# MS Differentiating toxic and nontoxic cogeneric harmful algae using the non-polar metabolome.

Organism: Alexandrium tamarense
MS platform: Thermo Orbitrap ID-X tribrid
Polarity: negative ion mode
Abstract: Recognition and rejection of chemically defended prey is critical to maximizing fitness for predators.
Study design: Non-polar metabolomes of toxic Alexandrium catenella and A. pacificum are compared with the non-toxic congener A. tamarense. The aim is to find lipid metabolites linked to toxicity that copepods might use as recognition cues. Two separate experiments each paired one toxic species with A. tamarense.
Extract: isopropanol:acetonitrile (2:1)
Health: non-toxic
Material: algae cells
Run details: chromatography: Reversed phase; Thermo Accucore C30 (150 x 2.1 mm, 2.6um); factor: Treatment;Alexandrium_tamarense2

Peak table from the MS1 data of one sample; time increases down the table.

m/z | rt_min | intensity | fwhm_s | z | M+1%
643.297 | 0.91 | 5.2e5 | 7 | - | -
361.178 | 0.91 | 5.0e5 | 6 | - | -
195.103 | 0.91 | 4.2e5 | 8 | - | -
517.267 | 0.92 | 1.1e6 | 11 | - | -
227.129 | 0.92 | 1.1e6 | 9 | - | -
529.267 | 0.92 | 1.0e6 | 13 | - | -
573.291 | 0.92 | 9.0e5 | 14 | - | -
511.256 | 0.92 | 7.7e5 | 13 | - | -
259.156 | 0.92 | 7.7e5 | 9 | - | -
447.224 | 0.92 | 7.6e5 | 10 | - | -
541.267 | 0.92 | 7.5e5 | 12 | - | -
323.186 | 0.92 | 7.0e5 | 8 | - | -
575.307 | 0.92 | 5.7e5 | 12 | - | -
561.291 | 0.92 | 5.3e5 | 10 | - | -
317.197 | 0.92 | 5.2e5 | 7 | - | -
505.266 | 0.92 | 4.8e5 | 4 | - | -
611.307 | 0.92 | 4.7e5 | 4 | - | -
309.171 | 0.92 | 4.2e5 | 10 | - | -
501.271 | 0.93 | 1.3e6 | 14 | - | -
455.229 | 0.93 | 1.2e6 | 12 | - | -
445.245 | 0.93 | 1.2e6 | 10 | - | -
515.287 | 0.93 | 1.0e6 | 13 | - | -
453.250 | 0.93 | 9.0e5 | 16 | - | -
459.260 | 0.93 | 8.5e5 | 12 | - | -
287.187 | 0.93 | 7.8e5 | 9 | - | -
381.192 | 0.93 | 6.7e5 | 12 | - | -
497.240 | 0.93 | 6.5e5 | 12 | - | -
439.198 | 0.93 | 6.4e5 | 10 | - | -
477.235 | 0.93 | 6.4e5 | 9 | - | -
475.256 | 0.93 | 6.3e5 | 10 | - | -
363.194 | 0.93 | 5.3e5 | 12 | - | -
405.205 | 0.93 | 5.3e5 | 8 | - | -
613.286 | 0.93 | 5.0e5 | 13 | - | -
409.187 | 0.93 | 4.7e5 | 3 | - | -
437.219 | 0.93 | 4.7e5 | 10 | - | -
503.287 | 0.93 | 4.6e5 | 9 | - | -
417.250 | 0.93 | 4.5e5 | 9 | - | -
414.222 | 0.93 | 4.4e5 | 6 | - | -
567.281 | 0.93 | 4.4e5 | 9 | - | -
345.191 | 0.94 | 7.2e5 | 9 | - | -
587.307 | 0.94 | 7.0e5 | 14 | - | -
253.145 | 0.94 | 6.5e5 | 7 | - | -
356.216 | 0.94 | 5.7e5 | 9 | - | -
615.338 | 0.94 | 5.5e5 | 15 | - | -
489.271 | 0.94 | 5.4e5 | 13 | - | -
547.269 | 0.94 | 4.1e5 | 7 | - | -
419.229 | 0.94 | 4.1e5 | 9 | - | -
525.235 | 0.94 | 4.1e5 | 8 | - | -
531.319 | 0.94 | 3.9e5 | 14 | - | -
527.287 | 0.95 | 9.6e5 | 14 | - | -
367.212 | 0.95 | 9.2e5 | 15 | - | -
269.122 | 0.95 | 7.2e5 | 4 | - | -
495.261 | 0.95 | 6.3e5 | 13 | - | -
273.171 | 0.95 | 6.2e5 | 6 | - | -
449.150 | 0.95 | 6.1e5 | 6 | - | -
403.234 | 0.95 | 5.6e5 | 7 | - | -
437.255 | 0.95 | 5.0e5 | 17 | - | -
358.195 | 0.95 | 4.8e5 | 8 | - | -
423.239 | 0.95 | 4.6e5 | 15 | - | -
400.206 | 0.95 | 4.3e5 | 4 | - | -
581.296 | 0.95 | 4.2e5 | 9 | - | -
685.344 | 0.95 | 4.2e5 | 8 | - | -
412.242 | 0.95 | 4.1e5 | 10 | - | -
625.323 | 0.95 | 3.9e5 | 8 | - | -
669.349 | 0.95 | 3.5e5 | 9 | - | -
329.197 | 0.96 | 1.2e6 | 10 | - | -
309.135 | 0.96 | 1.0e6 | 8 | - | -
543.282 | 0.96 | 1.0e6 | 13 | - | -
497.276 | 0.96 | 1.0e6 | 18 | - | -
439.234 | 0.96 | 9.0e5 | 14 | - | -
555.281 | 0.96 | 8.5e5 | 12 | - | -
387.185 | 0.96 | 8.4e5 | 6 | - | -
473.276 | 0.96 | 8.0e5 | 17 | - | -
221.082 | 0.96 | 8.0e5 | 7 | - | -
543.319 | 0.96 | 7.8e5 | 21 | - | -
599.307 | 0.96 | 7.2e5 | 14 | - | -
481.245 | 0.96 | 7.1e5 | 13 | - | -
597.328 | 0.96 | 6.1e5 | 17 | - | -
601.323 | 0.96 | 5.9e5 | 15 | - | -
585.328 | 0.96 | 5.8e5 | 22 | - | -
431.265 | 0.96 | 4.6e5 | 15 | - | -
451.234 | 0.96 | 4.4e5 | 5 | - | -
337.202 | 0.96 | 4.1e5 | 10 | - | -
523.292 | 0.96 | 4.0e5 | 16 | - | -
447.260 | 0.96 | 3.6e5 | 8 | - | -
569.260 | 0.96 | 3.6e5 | 7 | - | -
574.295 | 0.96 | 3.5e5 | 8 | - | -
485.276 | 0.97 | 1.3e6 | 15 | 1 | 35
513.272 | 0.97 | 1.1e6 | 14 | - | -
541.303 | 0.97 | 9.1e5 | 16 | - | -
545.298 | 0.97 | 7.7e5 | 13 | - | -
571.312 | 0.97 | 7.1e5 | 18 | - | -
409.223 | 0.97 | 6.6e5 | 8 | - | -
387.239 | 0.97 | 6.5e5 | 13 | - | -
569.296 | 0.97 | 5.9e5 | 15 | - | -
539.287 | 0.97 | 5.7e5 | 14 | - | -
517.303 | 0.97 | 3.6e5 | 12 | - | -
603.338 | 0.97 | 3.3e5 | 9 | - | -
647.328 | 0.97 | 3.1e5 | 4 | - | -
701.339 | 0.97 | 2.8e5 | 9 | - | -
373.223 | 0.98 | 1.3e6 | 12 | - | -
483.261 | 0.98 | 1.1e6 | 14 | - | -
557.296 | 0.98 | 9.1e5 | 14 | - | -
553.303 | 0.98 | 5.4e5 | 16 | - | -
597.291 | 0.98 | 5.2e5 | 9 | - | -
643.333 | 0.98 | 5.1e5 | 13 | - | -
627.338 | 0.98 | 4.2e5 | 17 | - | -
685.380 | 0.98 | 3.6e5 | 12 | - | -
643.296 | 0.98 | 2.7e5 | 10 | - | -
365.197 | 0.98 | 2.5e5 | 4 | - | -
719.406 | 0.99 | 1.3e6 | 10 | 1 | 45
381.228 | 0.99 | 1.1e6 | 14 | - | -
377.200 | 0.99 | 5.5e5 | 10 | - | -
1093.763 | 0.99 | 4.2e5 | 4 | 1 | 79
639.338 | 0.99 | 3.0e5 | 13 | - | -
609.328 | 0.99 | 3.0e5 | 12 | - | -
675.359 | 0.99 | 2.0e5 | 6 | - | -
467.266 | 1.00 | 7.3e5 | 15 | 1 | 32
671.365 | 1.00 | 3.9e5 | 15 | - | -
687.360 | 1.00 | 3.7e5 | 10 | - | -
545.334 | 1.00 | 2.8e5 | 15 | - | -
263.129 | 1.00 | 2.7e5 | 9 | - | -
703.355 | 1.00 | 2.6e5 | 8 | - | -
457.281 | 1.01 | 1.3e6 | 20 | 1 | 32
371.244 | 1.01 | 1.3e6 | 24 | - | -
391.180 | 1.01 | 1.2e6 | 12 | - | -
281.176 | 1.01 | 1.1e6 | 9 | - | -
395.244 | 1.01 | 1.1e6 | 18 | - | -
499.292 | 1.01 | 1.1e6 | 21 | 1 | 31
513.308 | 1.01 | 1.0e6 | 23 | - | -
529.303 | 1.01 | 9.6e5 | 16 | - | -
511.292 | 1.01 | 9.3e5 | 20 | - | -
401.254 | 1.01 | 8.5e5 | 16 | - | -
555.317 | 1.01 | 8.2e5 | 19 | - | -
286.211 | 1.01 | 6.9e5 | 8 | - | -
400.242 | 1.01 | 6.5e5 | 12 | - | -
213.150 | 1.01 | 5.2e5 | 10 | - | -
501.308 | 1.01 | 5.2e5 | 22 | - | -
456.269 | 1.01 | 4.8e5 | 12 | - | -
641.354 | 1.01 | 4.8e5 | 14 | - | -
567.317 | 1.01 | 4.2e5 | 20 | - | -
595.312 | 1.01 | 4.1e5 | 11 | - | -
581.333 | 1.01 | 4.0e5 | 23 | - | -
435.206 | 1.01 | 3.8e5 | 10 | - | -
542.306 | 1.01 | 3.7e5 | 8 | - | -
459.297 | 1.01 | 3.6e5 | 19 | - | -
445.281 | 1.01 | 3.5e5 | 15 | - | -
589.334 | 1.01 | 3.4e5 | 4 | - | -
421.236 | 1.01 | 3.1e5 | 10 | - | -
669.385 | 1.01 | 3.0e5 | 19 | - | -
697.380 | 1.01 | 2.9e5 | 12 | - | -
528.291 | 1.01 | 2.8e5 | 11 | - | -
403.270 | 1.01 | 2.7e5 | 8 | - | -
537.272 | 1.01 | 2.5e5 | 6 | - | -
498.280 | 1.01 | 2.4e5 | 10 | - | -
544.322 | 1.01 | 2.4e5 | 15 | - | -
683.429 | 1.01 | 1.2e6 | 9 | 1 | 34
174.956 | 1.01 | 7.7e5 | 18 | - | -
359.126 | 1.01 | 6.7e5 | 6 | - | -
599.343 | 1.01 | 6.5e5 | 18 | - | -
583.312 | 1.01 | 5.8e5 | 19 | - | -
640.331 | 1.01 | 3.6e5 | 5 | - | -
683.365 | 1.01 | 3.5e5 | 12 | - | -
477.263 | 1.01 | 3.0e5 | 12 | - | -
328.221 | 1.02 | 6.8e5 | 11 | - | -
557.333 | 1.02 | 4.6e5 | 30 | - | -
287.223 | 1.02 | 3.5e5 | 8 | - | -
351.217 | 1.02 | 3.4e5 | 15 | - | -
667.370 | 1.02 | 2.9e5 | 3 | - | -
715.391 | 1.02 | 2.6e5 | 14 | - | -
385.205 | 1.02 | 2.1e5 | 4 | - | -
443.265 | 1.03 | 1.3e6 | 16 | 1 | 28
414.258 | 1.03 | 5.1e5 | 17 | - | -
426.258 | 1.03 | 4.0e5 | 11 | - | -
543.355 | 1.03 | 2.0e5 | 3 | - | -
340.221 | 1.04 | 7.2e5 | 9 | - | -
345.228 | 1.04 | 5.1e5 | 10 | - | -
440.274 | 1.04 | 3.5e5 | 15 | - | -
537.308 | 1.04 | 3.1e5 | 16 | - | -
556.320 | 1.04 | 3.1e5 | 9 | - | -
601.359 | 1.04 | 3.0e5 | 23 | - | -
584.352 | 1.04 | 1.9e5 | 31 | - | -
525.308 | 1.05 | 8.1e5 | 22 | 1 | 34
515.324 | 1.05 | 5.1e5 | 35 | - | -
655.370 | 1.05 | 3.7e5 | 20 | - | -
652.319 | 1.05 | 3.7e5 | 8 | - | -
595.348 | 1.05 | 3.4e5 | 29 | - | -
437.222 | 1.05 | 3.2e5 | 7 | - | -
407.244 | 1.05 | 3.0e5 | 9 | - | -
727.391 | 1.05 | 2.5e5 | 12 | - | -
461.232 | 1.05 | 2.5e5 | 5 | - | -
579.317 | 1.05 | 2.4e5 | 4 | - | -
470.248 | 1.05 | 2.3e5 | 7 | - | -
1079.747 | 1.05 | 2.3e5 | 10 | - | -
447.252 | 1.05 | 2.2e5 | 6 | - | -
482.285 | 1.05 | 1.8e5 | 11 | - | -
493.318 | 1.06 | 5.9e5 | 9 | - | -
495.297 | 1.06 | 5.5e5 | 30 | - | -
398.263 | 1.06 | 5.0e5 | 24 | - | -
1009.705 | 1.06 | 4.7e5 | 6 | 1 | 53
